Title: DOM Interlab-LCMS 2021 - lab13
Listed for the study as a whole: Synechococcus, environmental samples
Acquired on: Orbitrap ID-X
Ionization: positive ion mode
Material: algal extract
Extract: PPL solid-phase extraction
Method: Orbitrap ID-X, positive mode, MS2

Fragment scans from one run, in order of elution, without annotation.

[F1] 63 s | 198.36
198.36=100,85.16=29,116.08=16,114.20=15,130.11=11,72.15=9,180.28=6,198.31=5,134.11=5,100.17=4,99.19=4,75.01=4,138.26=4,114.10=4,157.15=4,113.09=3,173.54=3,72.12=3,114.08=3,198.33=3,158.13=2,116.09=2

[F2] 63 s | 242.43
132.11=100,178.16=74,150.13=57,242.43=56,160.13=54,116.09=20,198.36=11,134.12=9,173.17=8,129.23=8,114.20=8,201.20=7,85.16=5,155.14=3,72.15=3

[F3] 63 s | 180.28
114.08=100,136.21=91,140.13=37,123.17=29,165.22=29,117.09=28,119.17=23,91.14=19,142.10=19,113.08=18,164.23=18,57.00=15,132.10=15,164.27=12,118.10=12,73.01=12,122.22=12,99.06=11,141.14=11,147.19=9,95.14=8,56.00=8

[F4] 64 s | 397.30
257.14=100,351.22=53,255.14=13,229.12=10,173.54=9,280.18=7,295.20=6,352.22=5,258.14=5,374.26=5,333.19=5,215.11=4,386.03=4,239.11=4,109.81=4,112.79=4,196.67=4,158.66=3,288.03=3,172.19=3,219.25=3,188.42=3

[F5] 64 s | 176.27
84.13=100,176.28=58,116.19=36,144.21=34,56.11=23,176.27=10,130.11=8,158.24=7,173.54=6,60.10=5,98.16=5,159.22=5,176.25=4,176.32=4,55.99=4,115.09=4,108.08=3,140.71=3,112.08=3,115.34=3,135.18=3,55.89=3

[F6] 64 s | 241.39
132.11=100,178.16=86,160.13=63,150.13=58,116.09=24,241.39=17,134.12=10,173.17=10,201.19=8,155.14=3

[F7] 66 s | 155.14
114.08=100,73.01=97,91.04=86,132.11=67,109.07=20,155.27=14,137.24=11,155.31=8,155.14=8,73.15=5,150.13=4

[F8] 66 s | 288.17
209.09=100,227.12=41,265.14=37,237.11=34,143.19=16,191.06=16,288.44=16,247.11=12,255.14=7,181.07=7,283.16=6,172.27=6,87.13=4,202.06=4,229.31=4,172.23=4,173.03=3

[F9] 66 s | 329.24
283.16=100,227.12=85,255.14=40,265.14=34,209.09=15,237.11=8,306.20=7,99.08=7,250.16=5,284.17=5,278.18=3,288.17=3

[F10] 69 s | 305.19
254.13=100,192.07=35,277.17=23,164.05=23,282.15=18,227.12=15,182.08=14,174.04=9,259.14=9,283.16=8,173.54=6,216.12=5,305.46=5,210.10=5,214.10=4,264.46=4,215.11=3,242.12=3,152.22=3,197.08=3

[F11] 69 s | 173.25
173.25=100,132.10=62,114.08=38,73.01=22,91.04=16,150.13=13,90.99=13,173.30=12,72.15=12,155.14=11,173.17=10,100.17=10,132.06=9,115.09=8,150.09=7,86.18=7,73.15=7,108.06=5,67.12=5,71.03=5,55.11=5,55.99=4

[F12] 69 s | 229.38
229.38=100,183.33=27,99.19=25,122.09=3,81.15=3,114.08=3,101.21=3,132.10=2,173.55=2,85.15=2,173.54=2,229.35=2,229.42=2,113.17=2,160.13=2,105.17=2,70.13=2,145.09=2,166.73=1,137.24=1,67.12=1,208.22=1
